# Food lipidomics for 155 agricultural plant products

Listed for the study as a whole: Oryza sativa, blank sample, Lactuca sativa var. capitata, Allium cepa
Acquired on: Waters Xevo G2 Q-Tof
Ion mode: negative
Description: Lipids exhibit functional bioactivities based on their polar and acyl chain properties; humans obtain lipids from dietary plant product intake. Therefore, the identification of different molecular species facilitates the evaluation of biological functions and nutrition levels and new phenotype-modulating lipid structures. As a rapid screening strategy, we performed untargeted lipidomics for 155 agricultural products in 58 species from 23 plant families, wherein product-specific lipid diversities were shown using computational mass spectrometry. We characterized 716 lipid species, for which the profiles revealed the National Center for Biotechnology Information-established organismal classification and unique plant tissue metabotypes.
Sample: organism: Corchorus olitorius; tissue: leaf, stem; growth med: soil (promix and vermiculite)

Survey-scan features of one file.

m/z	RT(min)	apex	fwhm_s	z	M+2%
695.459	2.69	4.5e2	3	-	-
693.448	2.69	4.5e2	4	-	-
121.041	2.69	3.8e2	2	-	-
379.159	2.70	6.2e2	2	-	-
257.818	2.70	5.3e2	3	-	-
380.164	2.70	5.1e2	2	-	-
691.423	2.71	4.3e2	4	-	-
119.026	2.71	3.3e2	2	-	-
1066.529	2.71	2.6e2	1	-	-
408.161	2.71	2.4e2	2	-	-
670.462	2.71	3.8e2	2	-	-
949.567	2.72	3.8e2	4	-	-
123.059	2.72	2.6e2	5	-	-
705.480	2.72	2.3e2	2	-	-
180.840	2.72	7.5e2	6	-	-
987.562	2.72	6.2e2	3	-	-
142.883	2.72	3.4e2	6	-	-
764.265	2.72	2.0e2	3	-	-
669.458	2.73	7.5e2	2	-	-
635.389	2.73	4.5e2	4	-	-
760.255	2.73	3.6e2	4	-	-
320.716	2.73	2.6e2	2	-	-
144.881	2.73	2.6e2	5	-	-
763.247	2.73	2.2e2	2	-	-
951.568	2.73	5.1e2	5	1	-
671.462	2.75	4.0e2	2	-	-
731.453	2.75	2.5e2	3	-	-
134.034	2.75	2.2e2	4	-	-
136.050	2.75	1.9e2	2	-	-
1127.552	2.75	3.4e2	3	-	-
673.486	2.75	2.6e2	3	-	-
697.478	2.76	4.6e2	1	-	-
137.005	2.76	2.6e2	3	-	-
257.820	2.76	5.7e2	4	-	-
695.463	2.76	3.0e2	2	-	-
1128.540	2.76	2.2e2	5	-	-
199.804	2.77	5.8e2	5	-	-
259.813	2.77	1.9e2	3	-	-
101.934	2.78	2.0e2	6	-	-
119.024	2.78	1.8e2	2	-	-
997.586	2.79	2.6e2	3	-	-
831.484	2.79	2.0e2	2	-	-
263.891	2.79	2.4e2	3	-	-
144.884	2.79	2.0e2	2	-	-
773.458	2.80	3.0e2	4	-	-
320.715	2.80	2.5e2	2	-	-
124.055	2.80	2.4e2	1	-	-
322.705	2.80	2.4e2	1	-	-
694.457	2.80	2.1e2	2	-	-
146.038	2.80	2.0e2	2	-	-
200.856	2.80	3.7e2	1	-	-
106.040	2.80	2.1e2	3	-	-
918.579	2.80	6.1e2	1	-	-
123.055	2.81	3.2e2	1	-	-
847.483	2.81	4.1e2	5	-	-
854.531	2.81	3.7e2	3	-	-
159.975	2.81	2.3e2	3	-	-
107.023	2.81	2.1e2	3	-	-
832.507	2.82	3.0e2	2	-	-
902.579	2.82	3.9e2	2	-	-
243.898	2.82	3.4e2	3	-	-
697.493	2.82	2.5e2	3	-	-
919.585	2.83	4.7e2	3	-	-
953.577	2.83	2.8e2	3	-	-
201.800	2.83	2.3e2	3	-	-
180.834	2.83	4.7e2	1	-	-
670.453	2.83	3.3e2	6	-	-
320.717	2.84	3.5e2	2	-	-
503.403	2.84	2.7e2	2	-	-
144.928	2.84	2.7e2	2	-	-
255.238	2.85	2.7e2	2	-	-
137.010	2.85	2.2e2	3	-	-
827.517	2.85	3.1e2	2	-	-
134.032	2.85	2.1e2	1	-	-
830.523	2.85	5.2e2	4	-	-
838.554	2.85	5.0e2	3	-	-
130.035	2.85	2.5e2	1	-	-
176.842	2.86	7.2e2	3	-	-
136.050	2.86	2.3e2	4	-	-
953.560	2.87	3.8e2	2	-	-
838.565	2.87	2.6e2	2	-	-
261.892	2.87	2.4e2	2	-	-
243.894	2.87	2.3e2	2	-	-
695.465	2.88	3.9e2	7	1	-
860.560	2.88	3.2e2	3	-	-
670.462	2.88	2.3e2	3	-	-
835.530	2.88	2.2e2	4	-	-
936.573	2.88	1.8e2	2	-	-
693.450	2.88	3.0e2	4	-	-
144.922	2.88	2.3e2	2	-	-
148.054	2.88	2.3e2	2	-	-
852.485	2.88	2.2e2	2	-	-
106.041	2.88	2.8e2	3	-	-
134.036	2.89	2.2e2	4	-	-
142.881	2.89	3.0e2	5	-	-
671.459	2.90	6.0e2	2	-	-
255.823	2.90	4.4e2	5	-	-
918.567	2.90	4.2e2	2	-	-
945.590	2.90	4.8e2	3	-	-
144.882	2.90	2.4e2	4	-	-
355.163	2.91	4.8e2	2	-	-
123.054	2.91	2.8e2	1	-	-
130.040	2.91	2.7e2	2	-	-
201.803	2.91	2.4e2	2	-	-
997.574	2.91	6.7e2	3	1	-
840.542	2.91	5.5e2	3	-	-
256.231	2.91	5.0e2	2	-	-
1015.570	2.91	3.8e2	2	-	-
944.590	2.91	6.3e2	5	-	-
672.476	2.91	3.3e2	2	-	-
356.168	2.91	3.2e2	3	-	-
809.516	2.91	2.1e2	2	-	-
838.516	2.92	3.4e2	2	-	-
137.009	2.92	2.5e2	4	-	-
670.455	2.92	3.2e2	3	-	-
491.320	2.93	6.5e2	3	-	-
107.023	2.93	2.4e2	3	-	-
693.468	2.94	3.0e2	4	-	-
322.711	2.94	2.4e2	2	-	-
697.495	2.94	2.0e2	2	-	-
671.468	2.94	5.4e2	3	-	-
695.473	2.94	4.3e2	2	-	-
849.495	2.94	2.8e2	2	-	-
159.974	2.94	2.3e2	3	-	-
918.570	2.94	2.0e2	1	-	-
148.051	2.95	3.7e2	1	-	-
826.550	2.95	3.6e2	2	-	-
840.554	2.95	3.2e2	4	-	-
831.519	2.95	2.6e2	2	-	-
810.462	2.95	3.7e2	2	-	-
826.486	2.96	5.3e2	2	-	-
757.458	2.96	2.0e2	2	-	-
180.843	2.96	7.1e2	3	-	-
837.528	2.96	6.4e2	2	1	-
919.509	2.96	4.7e2	1	-	-
199.806	2.96	4.7e2	2	-	-
774.504	2.96	4.0e2	2	-	-
695.461	2.96	3.4e2	2	-	-
907.466	2.96	3.1e2	3	-	-
904.492	2.97	5.7e2	3	-	-
833.522	2.97	5.3e2	2	-	-
834.492	2.97	3.7e2	2	-	-
808.519	2.97	2.6e2	3	-	-
693.454	2.97	3.8e2	2	-	-
905.453	2.97	3.7e2	2	-	-
850.498	2.97	3.4e2	2	-	-
127.047	2.97	2.2e2	2	-	-
137.035	2.97	2.0e2	2	-	-
889.451	2.97	1.9e2	2	-	-
669.453	2.98	7.5e2	14	-	-
831.503	2.98	4.1e2	2	-	-
891.533	2.98	2.9e2	3	-	-
949.502	2.98	7.2e2	3	1	-
199.807	2.98	5.2e2	6	-	-
873.526	2.98	2.0e2	2	-	-
944.611	2.98	2.0e2	1	-	-
695.468	2.99	4.4e2	2	-	-
513.316	2.99	4.1e2	2	-	-
849.522	2.99	3.3e2	2	-	-
106.038	2.99	2.5e2	4	-	-
824.557	2.99	2.2e2	3	-	-
850.516	2.99	7.4e2	2	-	-
950.493	2.99	5.5e2	2	-	-
887.488	2.99	3.2e2	2	-	-
697.475	2.99	2.4e2	2	-	-
257.820	2.99	4.9e2	3	-	-
947.606	2.99	3.1e2	2	-	-
854.535	3.00	4.0e2	1	-	-
833.519	3.01	5.3e2	2	1	-
847.512	3.01	1.9e2	3	-	-
160.843	3.01	1.9e2	4	-	-
221.845	3.01	4.0e2	4	-	-
830.517	3.01	3.8e2	4	-	-
322.714	3.01	2.6e2	3	-	-
130.041	3.01	2.2e2	2	-	-
144.879	3.01	4.4e2	2	-	-
838.547	3.01	3.1e2	1	-	-
768.489	3.01	2.3e2	3	-	-
106.043	3.01	1.9e2	6	-	-
281.248	3.02	7.5e2	3	-	-
605.417	3.02	3.9e2	1	-	-
144.922	3.02	3.0e2	2	-	-
255.825	3.02	4.8e2	5	-	-
691.445	3.02	2.6e2	3	-	-
671.467	3.03	5.9e2	8	-	-
101.934	3.03	4.2e2	1	-	-
691.432	3.03	3.4e2	5	1	-
696.475	3.04	2.0e2	4	-	-
146.963	3.04	2.9e2	2	-	-
225.797	3.04	1.9e2	3	-	-
672.478	3.04	3.8e2	1	-	-
695.467	3.04	2.7e2	2	-	-
670.451	3.05	3.0e2	3	-	-
116.927	3.05	2.4e2	2	-	-
759.479	3.05	1.9e2	2	-	-
180.840	3.05	7.3e2	2	-	-
652.454	3.05	2.3e2	3	-	-
142.882	3.05	2.0e2	6	-	-
958.615	3.06	2.7e2	2	-	-
930.619	3.06	4.1e2	5	-	-
1060.590	3.06	3.8e2	3	-	-
920.600	3.06	3.6e2	3	1	-
975.595	3.06	2.5e2	2	-	-
821.537	3.06	2.0e2	3	-	-
219.844	3.07	4.6e2	5	-	-
912.596	3.07	3.3e2	3	-	-
221.846	3.07	2.9e2	2	-	-
320.720	3.07	2.3e2	4	-	-
195.810	3.07	6.9e2	6	-	-
998.578	3.07	2.2e2	5	-	-
956.513	3.07	4.6e2	3	1	-
931.625	3.07	2.7e2	2	-	-
867.590	3.08	3.6e2	2	-	-
123.057	3.08	2.3e2	3	-	-
823.477	3.09	5.8e2	4	-	-
991.583	3.09	2.5e2	4	-	-
669.454	3.10	6.1e2	5	-	-
121.037	3.10	3.9e2	3	-	-
144.924	3.10	2.4e2	5	-	-
221.842	3.11	4.0e2	7	-	-
912.574	3.11	2.3e2	5	-	-
843.554	3.12	4.9e2	7	-	-
832.536	3.13	2.8e2	5	-	-
833.532	3.13	2.4e2	4	-	-
736.485	3.13	5.5e2	5	-	-
695.471	3.14	4.2e2	4	-	-
852.521	3.14	3.5e2	2	-	-
257.818	3.14	3.0e2	3	-	-
839.543	3.14	2.9e2	2	-	-
144.879	3.14	6.4e2	2	-	-
854.537	3.14	3.6e2	5	-	-
728.457	3.14	2.4e2	2	-	-
180.839	3.15	5.1e2	2	-	-
199.805	3.15	4.8e2	3	-	-
832.550	3.15	4.4e2	2	-	-
693.458	3.15	4.3e2	4	-	-
949.512	3.15	2.7e2	2	-	-
936.576	3.15	2.0e2	2	-	-
195.810	3.15	6.7e2	3	-	-
827.480	3.15	4.7e2	3	-	-
137.009	3.15	2.1e2	2	-	-
691.438	3.15	4.4e2	1	-	-
807.526	3.15	3.9e2	3	-	-
299.202	3.15	3.6e2	2	-	-
609.399	3.15	3.6e2	2	-	-
670.454	3.15	3.3e2	6	-	-
852.503	3.16	5.6e2	1	-	-
828.479	3.16	4.2e2	2	-	-
694.458	3.16	3.5e2	2	-	-
576.444	3.16	2.9e2	2	-	-
219.847	3.16	3.7e2	2	-	-
753.478	3.16	3.4e2	4	-	-
850.532	3.16	2.6e2	1	-	-
116.928	3.16	1.9e2	2	-	-
816.547	3.16	1.9e2	2	-	-
530.440	3.17	5.3e2	2	-	-
593.439	3.17	4.9e2	2	-	-
566.419	3.17	4.6e2	2	-	-
806.528	3.17	4.0e2	3	-	-
142.877	3.17	2.4e2	3	-	-
503.364	3.17	2.3e2	1	-	-
122.035	3.17	2.2e2	1	-	-
947.600	3.17	4.0e2	4	-	-
690.491	3.17	2.1e2	2	-	-
770.494	3.17	4.1e2	4	1	-
611.388	3.17	3.7e2	2	-	-
107.028	3.17	2.2e2	2	-	-
320.711	3.17	2.0e2	3	-	-
824.538	3.18	2.7e2	4	-	-
636.413	3.18	2.0e2	3	-	-
820.544	3.18	1.9e2	5	-	-
726.458	3.18	5.2e2	1	-	-
121.040	3.18	3.7e2	4	-	-
822.521	3.18	3.6e2	3	-	-
930.621	3.18	2.6e2	3	-	-
866.618	3.18	2.5e2	3	-	-
692.427	3.18	1.9e2	2	-	-
816.534	3.19	2.9e2	2	-	-
195.813	3.19	6.1e2	3	-	-
199.807	3.19	5.2e2	3	-	-
888.602	3.19	2.0e2	2	-	-
906.480	3.20	2.0e2	3	-	-
938.408	3.21	6.2e2	4	-	-
905.465	3.21	5.2e2	5	-	-
699.495	3.21	2.6e2	4	-	-
697.452	3.21	2.1e2	3	-	-
698.464	3.22	3.3e2	3	-	-
670.451	3.22	2.1e2	3	-	-
888.616	3.22	2.1e2	4	-	-
838.655	3.23	6.8e2	5	-	-
937.404	3.23	6.0e2	5	-	-
327.287	3.23	3.5e2	3	-	-
979.407	3.23	2.5e2	5	-	-
842.595	3.24	5.2e2	5	-	-
961.627	3.24	4.6e2	2	-	-
960.628	3.25	3.5e2	4	-	-
978.403	3.25	2.3e2	4	-	-
650.432	3.26	7.2e2	5	-	-
948.615	3.26	4.4e2	4	-	-
697.495	3.26	2.0e2	5	-	-
802.561	3.26	2.0e2	7	-	-
943.528	3.28	5.1e2	4	-	-
970.533	3.28	4.6e2	5	-	-
107.027	3.28	2.1e2	6	-	-
1005.500	3.28	1.8e2	5	-	-
783.525	3.30	2.7e2	6	-	-
829.493	3.32	6.9e2	6	1	-
691.435	3.32	5.0e2	6	-	-
841.536	3.32	2.6e2	3	-	-
671.465	3.33	5.8e2	7	-	-
860.578	3.34	5.8e2	2	-	-
611.381	3.34	5.0e2	5	-	-
801.546	3.34	3.2e2	9	-	-
694.458	3.34	2.2e2	7	-	-
574.418	3.34	2.0e2	4	-	-
835.560	3.34	5.5e2	3	-	-
144.924	3.34	2.2e2	7	-	-
740.478	3.34	2.1e2	5	-	-
633.440	3.34	2.7e2	6	-	-
855.549	3.34	2.3e2	2	-	-
750.501	3.34	1.9e2	3	-	-
180.841	3.35	7.4e2	9	-	-
695.463	3.35	3.9e2	6	-	-
483.375	3.35	3.3e2	1	-	-
816.561	3.35	2.6e2	2	-	-
936.625	3.35	6.6e2	4	-	-
195.811	3.35	6.5e2	5	-	-
937.613	3.35	3.4e2	7	-	-
928.604	3.35	3.3e2	7	-	-
124.047	3.35	3.1e2	2	-	-
106.041	3.35	2.9e2	5	-	-
688.401	3.35	2.2e2	2	-	-
575.434	3.35	1.9e2	2	-	-
767.477	3.36	5.7e2	5	-	-
580.439	3.36	3.4e2	2	-	-
564.406	3.36	3.4e2	4	-	-
912.593	3.36	5.1e2	2	-	-
886.588	3.36	4.0e2	6	-	-
199.802	3.36	4.0e2	10	-	-
850.551	3.36	3.9e2	6	-	-
101.933	3.36	2.6e2	4	-	-
980.554	3.37	7.5e2	6	1	-
835.542	3.37	5.1e2	3	-	-
739.464	3.37	3.7e2	3	-	-
1143.651	3.37	3.3e2	3	-	-
1144.624	3.37	2.6e2	3	-	-
772.522	3.37	2.4e2	4	-	-
320.713	3.39	2.4e2	3	-	-
651.449	3.39	2.0e2	5	-	-
984.547	3.40	4.6e2	5	-	-
933.546	3.40	3.4e2	7	-	-
638.432	3.41	6.8e2	5	-	-
771.526	3.41	4.4e2	4	-	-
787.519	3.41	2.9e2	5	-	-
788.540	3.43	3.7e2	3	-	-
197.814	3.43	3.2e2	5	-	-
827.510	3.47	6.8e2	5	-	-
806.492	3.47	4.2e2	3	-	-
868.526	3.47	4.2e2	4	-	-
888.607	3.47	2.9e2	5	-	-
176.846	3.49	7.5e2	11	-	-
808.497	3.49	4.2e2	11	-	-
862.584	3.52	4.1e2	5	-	-
1009.559	3.52	2.6e2	13	-	-
692.452	3.59	4.8e2	10	-	-
729.481	3.59	2.3e2	12	-	-
1438.949	3.65	4.8e2	11	-	-
144.884	3.65	3.4e2	17	-	-
884.415	3.65	2.2e2	11	-	-
846.414	3.65	1.9e2	17	-	-
997.619	3.71	6.4e2	12	-	-
137.006	3.71	3.0e2	27	-	-
134.034	3.71	2.0e2	17	-	-
1453.968	3.74	2.8e2	17	-	-
158.974	3.77	7.6e2	9	-	-
799.546	3.77	3.3e2	10	-	-
1483.054	3.80	2.8e2	20	-	-
812.510	3.84	7.3e2	16	-	-
1431.983	3.88	6.7e2	10	-	-
671.464	3.91	4.4e2	22	-	-
1438.022	3.91	2.6e2	12	-	-
865.381	3.94	4.9e2	8	-	-
320.712	3.94	2.4e2	14	-	-
864.370	3.97	2.6e2	8	-	-
142.886	3.97	2.5e2	19	-	-
767.540	4.00	4.4e2	14	-	-
788.544	4.04	6.7e2	10	-	-
840.577	4.07	7.2e2	13	-	-
916.606	4.07	7.0e2	13	-	-
785.406	4.07	4.3e2	10	-	-
900.540	4.11	3.9e2	7	1	-
760.523	4.11	2.6e2	10	-	-
843.560	4.11	1.9e2	13	-	-
774.543	4.13	4.3e2	8	-	-
999.626	4.13	2.2e2	17	-	-
789.514	4.15	6.3e2	6	-	-
158.973	4.15	2.9e2	15	-	-
1491.088	4.15	2.3e2	14	-	-
146.878	4.15	1.9e2	7	-	-
811.552	4.17	7.0e2	8	-	-
